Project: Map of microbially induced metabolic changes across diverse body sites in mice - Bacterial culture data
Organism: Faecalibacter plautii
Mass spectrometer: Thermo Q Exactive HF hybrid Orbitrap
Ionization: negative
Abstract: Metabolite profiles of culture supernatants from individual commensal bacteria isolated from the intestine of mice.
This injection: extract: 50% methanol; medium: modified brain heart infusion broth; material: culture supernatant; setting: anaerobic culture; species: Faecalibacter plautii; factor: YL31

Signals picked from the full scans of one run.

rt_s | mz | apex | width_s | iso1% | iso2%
396 | 349.098 | 2.3e4 | 4 | - | -
396 | 417.085 | 1.6e4 | 4 | - | -
396 | 212.920 | 1.0e4 | 10 | - | -
396 | 280.907 | 8.8e4 | 25 | - | -
396 | 192.928 | 4.4e4 | 5 | - | -
396 | 568.829 | 2.8e4 | 19 | - | -
396 | 112.975 | 2.2e4 | 9 | - | -
396 | 550.039 | 1.7e4 | 5 | - | -
396 | 243.170 | 1.0e4 | 6 | - | -
397 | 102.948 | 1.1e5 | 3 | - | -
397 | 112.995 | 2.4e4 | 3 | - | -
397 | 482.051 | 2.2e4 | 14 | - | -
398 | 159.869 | 1.1e5 | 12 | - | -
398 | 84.990 | 9.1e4 | 3 | - | -
398 | 329.110 | 3.9e4 | 3 | - | -
398 | 364.868 | 2.3e4 | 13 | - | -
398 | 295.126 | 1.0e4 | 3 | - | -
398 | 458.866 | 9.9e4 | 2 | - | -
398 | 376.902 | 7.2e4 | 2 | - | -
398 | 324.888 | 6.1e4 | 2 | - | -
398 | 384.860 | 5.4e4 | 3 | - | -
398 | 226.801 | 5.4e4 | 9 | - | -
398 | 316.873 | 5.2e4 | 3 | - | -
398 | 338.865 | 4.7e4 | 3 | - | -
398 | 256.901 | 4.1e4 | 3 | - | -
398 | 392.876 | 4.0e4 | 3 | - | -
398 | 248.886 | 3.9e4 | 4 | - | -
398 | 92.920 | 3.1e4 | 7 | - | -
398 | 226.799 | 2.4e4 | 11 | - | -
398 | 228.798 | 1.8e4 | 5 | - | -
398 | 315.098 | 1.6e4 | 3 | - | -
398 | 100.933 | 1.2e4 | 21 | - | -
398 | 250.883 | 1.1e4 | 3 | - | -
399 | 136.909 | 8.8e4 | 19 | - | -
399 | 182.896 | 7.0e4 | 5 | - | -
399 | 354.847 | 4.9e4 | 2 | - | -
399 | 372.818 | 3.2e4 | 2 | - | -
399 | 414.803 | 2.6e4 | 2 | - | -
399 | 348.813 | 2.1e4 | 3 | - | -
399 | 232.896 | 1.9e4 | 3 | - | -
399 | 430.776 | 1.8e4 | 4 | - | -
399 | 412.806 | 1.6e4 | 2 | - | -
399 | 287.040 | 1.3e4 | 4 | - | -
399 | 181.837 | 1.1e5 | 5 | - | -
399 | 179.840 | 1.0e5 | 5 | - | -
399 | 247.111 | 9.0e4 | 4 | - | -
399 | 294.802 | 8.7e4 | 14 | - | -
399 | 219.844 | 8.0e4 | 3 | - | -
399 | 292.805 | 7.1e4 | 14 | - | -
399 | 253.826 | 6.2e4 | 4 | - | -
399 | 234.847 | 5.8e4 | 15 | - | -
399 | 302.065 | 5.6e4 | 4 | - | -
399 | 258.817 | 5.3e4 | 4 | - | -
399 | 221.841 | 4.3e4 | 4 | - | -
399 | 261.812 | 3.7e4 | 4 | - | -
399 | 183.834 | 3.6e4 | 5 | - | -
399 | 161.849 | 2.7e4 | 8 | - | -
399 | 282.822 | 2.2e4 | 2 | - | -
399 | 319.081 | 1.9e4 | 2 | - | -
399 | 402.777 | 1.6e4 | 2 | - | -
399 | 320.805 | 1.5e4 | 4 | - | -
399 | 92.921 | 1.5e4 | 3 | - | -
399 | 203.843 | 1.3e4 | 7 | - | -
399 | 304.062 | 1.3e4 | 6 | - | -
399 | 385.171 | 1.1e4 | 3 | - | -
400 | 160.803 | 6.5e4 | 5 | - | -
400 | 472.625 | 1.8e4 | 9 | - | -
400 | 513.648 | 1.6e4 | 3 | - | -
400 | 92.007 | 1.3e4 | 5 | - | -
401 | 458.649 | 1.1e5 | 8 | - | -
401 | 444.672 | 1.0e5 | 9 | - | -
401 | 378.033 | 8.7e4 | 12 | 12 | -
401 | 170.854 | 5.8e4 | 8 | - | -
401 | 446.669 | 5.4e4 | 9 | - | -
401 | 534.578 | 4.6e4 | 8 | - | -
401 | 156.877 | 4.2e4 | 9 | - | -
401 | 274.791 | 4.0e4 | 10 | - | -
401 | 356.709 | 3.9e4 | 8 | - | -
401 | 166.834 | 3.7e4 | 6 | - | -
401 | 420.658 | 3.6e4 | 8 | - | -
401 | 532.581 | 3.5e4 | 8 | - | -
401 | 495.947 | 3.2e4 | 9 | - | -
401 | 163.846 | 2.9e4 | 8 | - | -
401 | 464.640 | 2.8e4 | 7 | - | -
401 | 220.797 | 2.6e4 | 8 | - | -
401 | 184.831 | 2.6e4 | 7 | - | -
401 | 355.161 | 2.5e4 | 4 | - | -
401 | 290.765 | 2.3e4 | 7 | - | -
401 | 211.873 | 1.9e4 | 5 | - | -
401 | 244.786 | 1.6e4 | 6 | - | -
401 | 453.962 | 1.5e4 | 8 | - | -
401 | 511.920 | 1.5e4 | 5 | - | -
401 | 434.635 | 1.4e4 | 4 | - | -
401 | 499.672 | 1.3e4 | 3 | - | -
401 | 572.568 | 1.3e4 | 6 | - | -
401 | 213.870 | 1.3e4 | 5 | - | -
401 | 439.716 | 1.2e4 | 2 | - | -
401 | 318.808 | 1.2e4 | 5 | - | -
401 | 571.607 | 1.1e4 | 2 | - | -
401 | 393.134 | 1.1e4 | 3 | - | -
401 | 437.719 | 1.0e4 | 3 | - | -
401 | 460.646 | 1.0e5 | 8 | - | -
401 | 518.604 | 9.2e4 | 8 | - | -
401 | 346.726 | 9.0e4 | 7 | - | -
401 | 442.675 | 8.0e4 | 9 | - | -
401 | 298.750 | 7.8e4 | 8 | - | -
401 | 516.607 | 7.5e4 | 8 | - | -
401 | 502.630 | 7.5e4 | 9 | - | -
401 | 382.719 | 7.4e4 | 8 | - | -
401 | 388.710 | 7.2e4 | 9 | - | -
401 | 214.835 | 7.1e4 | 9 | - | -
401 | 404.684 | 7.1e4 | 8 | - | -
401 | 358.706 | 6.9e4 | 7 | - | -
401 | 520.601 | 6.5e4 | 8 | - | -
401 | 398.693 | 6.1e4 | 8 | - | -
401 | 360.703 | 5.9e4 | 8 | - | -
401 | 576.563 | 5.8e4 | 8 | - | -
401 | 476.620 | 5.7e4 | 7 | - | -
401 | 112.897 | 5.1e4 | 8 | - | -
401 | 592.537 | 4.9e4 | 8 | - | -
401 | 504.627 | 4.9e4 | 9 | - | -
401 | 578.560 | 4.8e4 | 8 | - | -
401 | 221.902 | 4.7e4 | 8 | - | -
401 | 435.991 | 4.4e4 | 8 | - | -
401 | 574.565 | 3.5e4 | 9 | - | -
401 | 242.789 | 3.0e4 | 8 | - | -
401 | 391.137 | 3.0e4 | 4 | - | -
401 | 362.700 | 3.0e4 | 5 | - | -
401 | 332.749 | 2.9e4 | 9 | - | -
401 | 138.906 | 2.7e4 | 17 | - | -
401 | 390.708 | 2.6e4 | 8 | - | -
401 | 506.624 | 2.6e4 | 9 | - | -
401 | 414.667 | 2.5e4 | 8 | - | -
401 | 580.557 | 2.5e4 | 11 | - | -
401 | 119.946 | 2.4e4 | 14 | - | -
401 | 286.139 | 2.4e4 | 12 | - | -
401 | 348.723 | 2.3e4 | 7 | - | -
401 | 218.800 | 2.3e4 | 8 | - | -
401 | 550.552 | 2.1e4 | 5 | - | -
401 | 265.850 | 2.1e4 | 3 | - | -
401 | 564.582 | 2.1e4 | 9 | - | -
401 | 514.610 | 2.1e4 | 8 | - | -
401 | 650.495 | 1.9e4 | 5 | - | -
401 | 596.531 | 1.8e4 | 10 | - | -
401 | 538.572 | 1.8e4 | 7 | - | -
401 | 608.510 | 1.7e4 | 3 | - | -
401 | 205.886 | 1.7e4 | 4 | - | -
401 | 497.944 | 1.6e4 | 9 | - | -
401 | 480.614 | 1.6e4 | 8 | - | -
401 | 394.007 | 1.5e4 | 9 | - | -
401 | 492.719 | 1.5e4 | 4 | - | -
401 | 338.710 | 1.5e4 | 7 | - | -
401 | 170.855 | 1.4e4 | 8 | - | -
401 | 178.858 | 1.3e4 | 7 | - | -
401 | 511.651 | 1.2e4 | 2 | - | -
401 | 598.528 | 1.2e4 | 4 | - | -
401 | 490.596 | 1.2e4 | 7 | - | -
401 | 314.724 | 1.0e4 | 4 | - | -
402 | 228.812 | 1.0e5 | 8 | - | -
402 | 418.661 | 6.3e4 | 8 | - | -
402 | 82.972 | 4.2e4 | 4 | - | -
402 | 440.678 | 3.7e4 | 7 | - | -
402 | 456.652 | 3.6e4 | 7 | - | -
402 | 240.792 | 2.9e4 | 7 | - | -
402 | 448.666 | 2.4e4 | 5 | - | -
402 | 590.539 | 2.4e4 | 7 | - | -
402 | 321.074 | 1.8e4 | 8 | - | -
402 | 548.555 | 1.7e4 | 4 | - | -
402 | 336.713 | 1.4e4 | 5 | - | -
402 | 223.899 | 1.4e4 | 6 | - | -
402 | 177.859 | 1.3e4 | 8 | - | -
402 | 610.507 | 1.3e4 | 7 | - | -
402 | 582.553 | 1.2e4 | 8 | - | -
402 | 478.148 | 1.2e4 | 4 | - | -
402 | 316.721 | 1.1e4 | 7 | - | -
402 | 302.744 | 7.6e4 | 8 | - | -
402 | 462.643 | 7.3e4 | 8 | - | -
402 | 416.664 | 6.8e4 | 8 | - | -
402 | 500.633 | 5.7e4 | 10 | - | -
402 | 474.622 | 4.6e4 | 7 | - | -
402 | 437.988 | 4.6e4 | 11 | - | -
402 | 136.861 | 4.0e4 | 8 | - | -
402 | 536.575 | 3.8e4 | 8 | - | -
402 | 560.589 | 3.5e4 | 9 | - | -
402 | 478.617 | 3.5e4 | 8 | - | -
402 | 558.591 | 3.0e4 | 8 | - | -
402 | 304.741 | 2.5e4 | 5 | - | -
402 | 164.874 | 2.5e4 | 4 | - | -
402 | 182.834 | 2.3e4 | 8 | - | -
402 | 634.521 | 1.9e4 | 10 | - | -
402 | 138.859 | 1.9e4 | 8 | - | -
402 | 492.594 | 1.7e4 | 5 | - | -
402 | 159.844 | 1.7e4 | 10 | - | -
402 | 638.515 | 1.6e4 | 7 | - | -
402 | 180.859 | 1.6e4 | 8 | - | -
402 | 455.690 | 1.6e4 | 4 | - | -
402 | 439.985 | 1.5e4 | 8 | - | -
402 | 199.856 | 1.5e4 | 4 | - | -
402 | 432.638 | 1.4e4 | 6 | - | -
402 | 694.476 | 1.4e4 | 7 | - | -
